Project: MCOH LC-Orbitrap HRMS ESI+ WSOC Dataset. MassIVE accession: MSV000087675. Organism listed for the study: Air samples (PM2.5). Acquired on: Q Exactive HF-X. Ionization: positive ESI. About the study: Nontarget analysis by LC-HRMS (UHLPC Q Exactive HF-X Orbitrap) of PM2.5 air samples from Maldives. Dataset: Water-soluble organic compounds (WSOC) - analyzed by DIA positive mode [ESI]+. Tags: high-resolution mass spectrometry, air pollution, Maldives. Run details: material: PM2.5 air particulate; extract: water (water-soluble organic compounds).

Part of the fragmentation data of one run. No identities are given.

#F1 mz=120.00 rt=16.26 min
50.015 / 25, 51.023 / 26, 53.039 / 34, 55.055 / 74, 58.065 / 62, 59.049 / 63, 59.073 / 50, 60.045 / 20, 65.039 / 45, 67.054 / 69, 69.070 / 30, 79.059 / 74, 81.077 / 49, 91.059 / 100, 93.074 / 29, 95.053 / 39, 95.090 / 19, 98.988 / 19, 100.079 / 41, 105.046 / 30, 105.071 / 35, 118.086 / 38

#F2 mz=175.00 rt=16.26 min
51.023 / 31, 53.039 / 25, 55.055 / 65, 57.070 / 38, 62.929 / 29, 65.039 / 39, 67.054 / 36, 69.070 / 56, 79.059 / 41, 81.077 / 55, 83.093 / 66, 91.059 / 60, 93.074 / 46, 95.053 / 35, 95.090 / 49, 105.035 / 100, 105.071 / 38, 107.087 / 52, 115.054 / 28, 119.085 / 26, 121.101 / 29, 138.993 / 48

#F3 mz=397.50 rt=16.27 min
55.055 / 16, 57.034 / 11, 59.061 / 100, 67.054 / 11, 69.070 / 9, 73.047 / 10, 77.041 / 7, 79.059 / 11, 81.077 / 12, 83.057 / 10, 91.059 / 14, 95.090 / 9, 99.084 / 11, 105.071 / 7, 109.101 / 7, 157.122 / 18, 223.064 / 13, 281.051 / 11, 299.061 / 33, 300.062 / 8, 313.120 / 11, 327.078 / 11

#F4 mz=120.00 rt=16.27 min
50.015 / 21, 51.023 / 22, 53.039 / 33, 55.055 / 79, 58.065 / 62, 59.049 / 51, 59.073 / 46, 60.045 / 18, 65.039 / 49, 67.054 / 63, 69.070 / 31, 79.059 / 75, 81.077 / 46, 91.059 / 100, 93.074 / 30, 95.053 / 38, 95.090 / 20, 98.988 / 20, 100.079 / 35, 105.046 / 27, 105.071 / 34, 118.086 / 39

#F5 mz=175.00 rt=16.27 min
51.023 / 41, 53.039 / 33, 55.055 / 83, 57.070 / 49, 62.929 / 41, 65.039 / 55, 67.054 / 51, 69.070 / 71, 79.059 / 52, 81.077 / 75, 83.093 / 74, 91.059 / 76, 93.074 / 59, 95.053 / 46, 95.090 / 60, 105.035 / 100, 105.071 / 56, 107.087 / 70, 115.054 / 37, 119.086 / 35, 121.101 / 36, 123.044 / 48

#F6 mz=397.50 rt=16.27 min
55.055 / 17, 57.034 / 17, 57.070 / 7, 59.061 / 100, 67.054 / 11, 69.070 / 9, 73.047 / 9, 79.059 / 11, 81.077 / 12, 83.057 / 11, 91.059 / 16, 95.090 / 10, 99.084 / 14, 105.071 / 8, 109.101 / 8, 119.086 / 8, 157.122 / 23, 223.064 / 11, 281.051 / 10, 299.062 / 28, 300.062 / 7, 313.120 / 10

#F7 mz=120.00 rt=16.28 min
50.015 / 28, 51.023 / 27, 53.039 / 33, 55.055 / 85, 58.029 / 21, 58.065 / 57, 59.049 / 61, 59.073 / 43, 60.045 / 19, 65.039 / 51, 67.054 / 73, 69.070 / 34, 79.059 / 75, 81.077 / 46, 91.059 / 100, 93.074 / 31, 95.053 / 37, 95.090 / 20, 100.079 / 42, 105.046 / 29, 105.071 / 34, 118.086 / 35

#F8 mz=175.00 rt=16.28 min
51.023 / 44, 55.055 / 91, 57.070 / 47, 62.929 / 51, 65.039 / 56, 67.054 / 58, 69.070 / 77, 79.059 / 58, 81.077 / 83, 83.093 / 81, 91.059 / 89, 93.074 / 67, 95.053 / 53, 95.090 / 63, 105.035 / 100, 105.071 / 65, 107.087 / 74, 115.054 / 46, 121.101 / 37, 123.044 / 98, 138.993 / 70, 161.096 / 42

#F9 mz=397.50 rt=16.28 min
55.055 / 16, 57.034 / 20, 57.070 / 7, 59.061 / 100, 67.054 / 11, 69.070 / 9, 73.047 / 7, 79.059 / 12, 81.077 / 13, 83.057 / 8, 91.059 / 17, 93.074 / 6, 95.090 / 9, 99.084 / 16, 105.071 / 8, 109.101 / 6, 119.086 / 8, 157.122 / 28, 223.064 / 8, 281.051 / 6, 299.062 / 19, 313.120 / 7

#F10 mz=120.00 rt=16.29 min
50.015 / 25, 51.023 / 25, 53.039 / 35, 55.055 / 88, 58.065 / 62, 59.049 / 52, 59.073 / 45, 60.045 / 18, 65.039 / 50, 67.054 / 75, 69.070 / 33, 79.059 / 69, 81.077 / 46, 91.059 / 100, 93.074 / 32, 95.053 / 40, 95.090 / 21, 98.988 / 20, 100.079 / 39, 105.046 / 27, 105.071 / 35, 118.086 / 37

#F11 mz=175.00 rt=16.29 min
51.023 / 40, 55.055 / 69, 57.070 / 35, 62.929 / 39, 65.039 / 53, 67.054 / 48, 69.070 / 59, 79.059 / 47, 81.077 / 69, 83.093 / 60, 91.059 / 75, 93.074 / 53, 95.053 / 47, 95.090 / 56, 105.035 / 89, 105.071 / 60, 107.087 / 59, 115.054 / 41, 123.044 / 100, 138.993 / 38, 161.096 / 44, 165.055 / 36

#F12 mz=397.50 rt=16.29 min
55.055 / 14, 57.034 / 25, 57.070 / 6, 59.049 / 13, 59.061 / 100, 67.054 / 12, 69.070 / 11, 79.059 / 12, 81.077 / 13, 83.057 / 9, 91.059 / 17, 93.074 / 7, 95.090 / 11, 99.084 / 23, 105.071 / 9, 109.101 / 8, 117.091 / 7, 119.086 / 12, 157.122 / 41, 215.164 / 7, 299.061 / 16, 313.120 / 8
